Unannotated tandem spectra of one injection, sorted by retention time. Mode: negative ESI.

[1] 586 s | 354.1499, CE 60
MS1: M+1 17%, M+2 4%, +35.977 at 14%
peak_mz, intensity
58.8936, 36
64.9859, 35
78.9680, 41
85.0728, 43
99.9242, 1000
288.9949, 43

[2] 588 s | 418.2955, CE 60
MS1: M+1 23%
peak_mz, intensity
61.9870, 503
107.0483, 551
119.0485, 1000
301.3476, 566
325.2174, 629

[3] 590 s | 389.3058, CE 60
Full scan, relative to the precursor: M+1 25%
peak_mz, intensity
55.9669, 126
61.4021, 130
62.6447, 145
63.5138, 127
63.7665, 134
68.7577, 142
92.3424, 1000
119.7783, 138
135.0436, 250
144.2466, 174
186.7129, 160

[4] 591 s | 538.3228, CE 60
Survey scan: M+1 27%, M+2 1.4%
peak_mz, intensity
50.0309, 24
61.9869, 1000
69.9313, 22
87.1171, 23
119.0359, 25
335.2616, 26
401.3526, 25

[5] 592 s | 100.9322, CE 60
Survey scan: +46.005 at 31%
peak_mz, intensity
99.9243, 1000
100.9245, 80
100.9322, 48
100.9597, 19

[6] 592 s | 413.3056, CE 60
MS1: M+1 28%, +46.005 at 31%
peak_mz, intensity
58.0317, 648
91.0758, 711
99.9242, 989
122.0370, 1000
219.8860, 824
226.9794, 820
398.8119, 837

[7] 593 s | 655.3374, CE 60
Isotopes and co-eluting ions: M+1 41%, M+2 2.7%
peak_mz, intensity
61.9869, 1000
86.9731, 29
87.0787, 27
115.0975, 26
239.2757, 26
342.6938, 35
361.3625, 31
510.5179, 38

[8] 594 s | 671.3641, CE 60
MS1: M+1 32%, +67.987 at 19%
peak_mz, intensity
80.0893, 193
84.9717, 159
109.0279, 1000
190.8093, 175
258.0584, 199
325.7013, 175
359.6508, 194
376.7068, 178
449.4072, 209

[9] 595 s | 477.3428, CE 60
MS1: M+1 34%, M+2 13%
peak_mz, intensity
61.9867, 871
65.9131, 514
67.9125, 510
96.9586, 1000
127.0639, 543
212.2607, 689
444.3825, 739

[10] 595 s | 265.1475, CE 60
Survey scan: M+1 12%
peak_mz, intensity
61.9867, 80
79.9557, 169
96.9586, 1000
156.8207, 34
199.8359, 40
250.9464, 38

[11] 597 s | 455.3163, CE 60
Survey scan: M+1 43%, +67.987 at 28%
peak_mz, intensity
52.4514, 701
53.8941, 744
56.8064, 749
58.2022, 792
60.9956, 878
97.1583, 969
101.6325, 819
114.4841, 808
155.4259, 885
173.1404, 852
210.2980, 856
223.7279, 981
230.6715, 1000
363.5603, 998

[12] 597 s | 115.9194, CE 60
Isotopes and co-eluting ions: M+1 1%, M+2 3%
peak_mz, intensity
99.9243, 1000
100.9244, 48
115.9193, 144

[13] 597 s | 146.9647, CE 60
peak_mz, intensity
61.9869, 1000
87.9238, 26

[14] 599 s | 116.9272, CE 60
peak_mz, intensity
99.9243, 1000
100.9244, 149
116.9271, 116

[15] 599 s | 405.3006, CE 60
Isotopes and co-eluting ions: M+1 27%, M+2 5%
peak_mz, intensity
55.9572, 151
71.0809, 160
72.0467, 139
81.0329, 1000
84.0146, 163
99.9241, 201
135.0439, 156
249.7357, 173
298.1237, 163
343.2980, 258
387.2893, 268
396.1129, 178
405.2999, 611

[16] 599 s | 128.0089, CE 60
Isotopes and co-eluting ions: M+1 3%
peak_mz, intensity
60.3467, 838
64.0894, 884
74.1656, 1000
86.1909, 907

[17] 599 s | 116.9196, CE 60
peak_mz, intensity
99.9244, 1000
100.9245, 145

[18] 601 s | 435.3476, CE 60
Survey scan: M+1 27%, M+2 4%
peak_mz, intensity
81.0330, 1000
116.9787, 439
289.9313, 556
303.0366, 512

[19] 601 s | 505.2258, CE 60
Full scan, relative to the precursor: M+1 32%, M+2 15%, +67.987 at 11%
peak_mz, intensity
61.9868, 63
99.9244, 1000
115.9192, 103
116.9273, 537
150.0546, 71
314.9433, 64
334.9236, 71
405.4151, 58
483.2026, 65

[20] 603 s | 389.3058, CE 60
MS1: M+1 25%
peak_mz, intensity
81.0330, 707
134.1213, 683
135.1397, 711
302.9886, 884
359.8927, 1000

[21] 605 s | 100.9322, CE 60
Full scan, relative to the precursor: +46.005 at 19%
peak_mz, intensity
99.9243, 1000
100.9244, 86
100.9321, 58
100.9591, 16

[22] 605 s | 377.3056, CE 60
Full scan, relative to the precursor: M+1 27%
peak_mz, intensity
61.9868, 556
81.0329, 1000
156.0819, 509
377.3052, 932

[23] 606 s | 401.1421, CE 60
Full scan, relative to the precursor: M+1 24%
peak_mz, intensity
61.9869, 133
99.9243, 1000
101.8984, 66
109.8636, 65
115.9193, 92
116.9183, 67
116.9269, 357

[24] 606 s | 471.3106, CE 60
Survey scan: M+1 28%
peak_mz, intensity
136.1502, 833
260.9923, 877
269.0991, 911
269.8846, 1000
395.1364, 831

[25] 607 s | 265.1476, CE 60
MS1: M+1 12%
peak_mz, intensity
50.0677, 21
61.9867, 121
79.9560, 198
95.9507, 34
96.9586, 1000
154.8127, 25
222.1861, 25

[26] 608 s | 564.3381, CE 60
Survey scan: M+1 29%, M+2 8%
peak_mz, intensity
61.9868, 1000
148.1586, 20
219.1471, 27
268.0688, 24
373.2208, 26
559.0482, 24

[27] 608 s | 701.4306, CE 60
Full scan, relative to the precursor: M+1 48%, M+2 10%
peak_mz, intensity
57.8981, 717
73.8759, 766
211.2653, 967
324.9600, 1000
434.2233, 915
523.2920, 877
549.1506, 953

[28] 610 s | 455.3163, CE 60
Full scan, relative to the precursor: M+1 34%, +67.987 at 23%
peak_mz, intensity
51.7077, 280
53.6883, 300
55.7948, 286
55.8145, 324
57.3749, 307
83.9274, 412
92.3397, 522
92.3446, 1000
104.6713, 306
114.3467, 384
170.5131, 362
249.9698, 371

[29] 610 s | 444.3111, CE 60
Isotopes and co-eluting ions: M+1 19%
peak_mz, intensity
52.2588, 704
59.8359, 861
64.9050, 818
80.7850, 795
100.4809, 792
108.2085, 913
108.5762, 803
127.5909, 870
141.2396, 783
192.7622, 994
328.2947, 1000

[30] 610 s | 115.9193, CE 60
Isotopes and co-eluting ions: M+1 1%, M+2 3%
peak_mz, intensity
99.9243, 1000
100.9245, 57
115.9194, 88

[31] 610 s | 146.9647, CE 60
peak_mz, intensity
61.9869, 1000
87.9239, 21

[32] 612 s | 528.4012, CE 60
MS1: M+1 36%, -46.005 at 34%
peak_mz, intensity
75.8293, 187
88.2775, 223
92.3387, 201
92.3440, 1000
101.3829, 181
139.0858, 304
169.5294, 221
461.3976, 221

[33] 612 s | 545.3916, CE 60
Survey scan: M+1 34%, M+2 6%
peak_mz, intensity
92.3449, 1000
95.7030, 232
109.4890, 240
135.9536, 236
204.8229, 249
311.2638, 252

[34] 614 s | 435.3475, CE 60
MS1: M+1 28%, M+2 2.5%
peak_mz, intensity
50.6131, 525
56.0907, 596
71.1974, 700
74.1349, 599
78.2549, 619
92.9866, 669
103.4064, 783
120.1678, 657
123.0254, 692
133.8021, 704
147.6845, 646
247.8423, 1000

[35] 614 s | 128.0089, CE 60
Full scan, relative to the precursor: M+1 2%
peak_mz, intensity
52.2593, 254
53.3498, 247
53.8792, 254
56.3660, 249
83.5361, 304
92.3419, 1000
101.3057, 295
124.9713, 299

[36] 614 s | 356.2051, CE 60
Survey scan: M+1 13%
peak_mz, intensity
61.9869, 1000
99.9243, 126
100.9242, 27

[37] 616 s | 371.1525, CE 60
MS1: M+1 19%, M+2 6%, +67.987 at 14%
peak_mz, intensity
51.0022, 42
58.9441, 48
61.9867, 346
72.9466, 46
99.9245, 362
100.9319, 291
115.9193, 1000
210.0063, 61
227.8524, 61

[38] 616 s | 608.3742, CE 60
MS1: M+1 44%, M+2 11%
peak_mz, intensity
92.3430, 87
99.9243, 1000
102.6710, 20
154.7553, 21
223.1539, 25
279.5799, 26
579.9377, 24

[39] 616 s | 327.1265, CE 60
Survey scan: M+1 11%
peak_mz, intensity
99.9243, 1000
107.0477, 42
115.9192, 110
116.9271, 963
117.9277, 53
171.0214, 50
181.0444, 50

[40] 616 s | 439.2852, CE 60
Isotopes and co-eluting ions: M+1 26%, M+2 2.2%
peak_mz, intensity
74.9161, 199
74.9204, 215
78.9575, 891
92.0336, 200
94.8680, 201
99.9242, 451
100.9320, 211
115.9193, 1000
121.0643, 250
149.0597, 445
201.0873, 225
208.0663, 203
244.9552, 264
353.9775, 188

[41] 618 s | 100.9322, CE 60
peak_mz, intensity
99.9243, 1000
100.9245, 92
100.9321, 66
100.9596, 13

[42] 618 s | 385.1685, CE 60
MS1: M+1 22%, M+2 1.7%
peak_mz, intensity
83.0368, 41
99.9242, 973
100.9244, 59
115.9193, 99
116.9271, 1000
117.9991, 41
125.8916, 41
142.8300, 47
256.1569, 46
327.4077, 44
333.2074, 44

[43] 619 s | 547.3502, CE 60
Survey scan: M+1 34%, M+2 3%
peak_mz, intensity
58.0364, 57
59.0123, 77
61.9869, 1000
101.0085, 69
299.0536, 73
455.9116, 71
469.2383, 75

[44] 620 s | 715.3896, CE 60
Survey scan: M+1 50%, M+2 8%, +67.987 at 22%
peak_mz, intensity
52.0212, 583
88.1065, 643
139.1632, 682
259.1452, 821
263.2158, 739
340.1882, 1000
682.4155, 817

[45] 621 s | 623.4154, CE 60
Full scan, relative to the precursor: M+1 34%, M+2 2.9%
peak_mz, intensity
57.9396, 640
61.9868, 1000
63.9771, 707
114.1132, 693
163.0756, 872
266.0182, 762
291.6944, 759
314.8148, 727
463.0266, 920
565.1843, 931

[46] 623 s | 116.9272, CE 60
peak_mz, intensity
99.9243, 1000
100.9244, 149
116.9271, 105

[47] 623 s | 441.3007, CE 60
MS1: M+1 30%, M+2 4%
peak_mz, intensity
55.0172, 22
56.9495, 21
79.9556, 48
94.0531, 30
96.9585, 159
99.9242, 28
121.0644, 406
136.0517, 158
149.0594, 1000
202.1069, 28
252.1260, 30
441.3006, 54

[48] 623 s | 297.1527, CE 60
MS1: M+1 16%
peak_mz, intensity
76.9386, 35
79.9559, 387
94.0906, 36
119.0488, 694
151.8395, 34
183.0111, 1000

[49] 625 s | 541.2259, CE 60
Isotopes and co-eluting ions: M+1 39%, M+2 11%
peak_mz, intensity
61.9868, 43
99.9243, 1000
100.9244, 75
115.9191, 132
116.9273, 48
175.8866, 38
302.0379, 37
410.2485, 43
464.4355, 33
500.4979, 40

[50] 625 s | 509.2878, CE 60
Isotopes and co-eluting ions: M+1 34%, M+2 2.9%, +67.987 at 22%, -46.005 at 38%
peak_mz, intensity
96.9584, 260
121.0645, 354
121.9324, 176
149.0597, 1000
163.9003, 206

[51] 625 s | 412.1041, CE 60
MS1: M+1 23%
peak_mz, intensity
52.0619, 47
61.9868, 216
94.0683, 52
99.9244, 701
115.9191, 80
116.9271, 1000
196.1695, 52

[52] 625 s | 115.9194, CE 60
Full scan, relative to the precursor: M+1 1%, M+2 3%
peak_mz, intensity
99.9243, 1000
100.9245, 53
115.9193, 134

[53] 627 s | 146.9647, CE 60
peak_mz, intensity
61.9869, 1000

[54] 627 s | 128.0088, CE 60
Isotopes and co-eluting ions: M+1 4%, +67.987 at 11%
peak_mz, intensity
50.1562, 391
52.0445, 383
70.3217, 391
92.3408, 1000
128.0090, 450

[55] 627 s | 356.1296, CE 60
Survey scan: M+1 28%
peak_mz, intensity
61.9868, 310
99.9243, 1000
100.9244, 71
115.9189, 59
138.8922, 53
198.2407, 60
204.7784, 50

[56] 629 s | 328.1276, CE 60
peak_mz, intensity
61.9866, 85
72.9009, 70
99.9242, 1000
100.9244, 129
115.9191, 94
116.9274, 822
117.9271, 148
310.3606, 79

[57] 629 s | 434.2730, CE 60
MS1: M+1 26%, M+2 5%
peak_mz, intensity
57.0331, 843
302.0180, 842
320.6539, 1000
335.9831, 948

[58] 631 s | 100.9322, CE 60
peak_mz, intensity
99.9243, 1000
100.9245, 84
100.9321, 78
100.9595, 14

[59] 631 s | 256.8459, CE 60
peak_mz, intensity
55.4478, 56
57.6080, 57
62.3607, 57
70.6680, 61
99.9242, 1000
100.9248, 71
116.9270, 714

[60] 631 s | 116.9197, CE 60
peak_mz, intensity
99.9243, 1000
100.9244, 140

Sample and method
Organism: Rattus norvegicus
Instrument: Thermo Q Exactive Orbitrap
Run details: time: 2 weeks; dose: 0.315 g/kg body weight; material: feces; health: CCl4-induced liver fibrosis; treatment: Rhododendron molle extract; sample source: RM
Dataset: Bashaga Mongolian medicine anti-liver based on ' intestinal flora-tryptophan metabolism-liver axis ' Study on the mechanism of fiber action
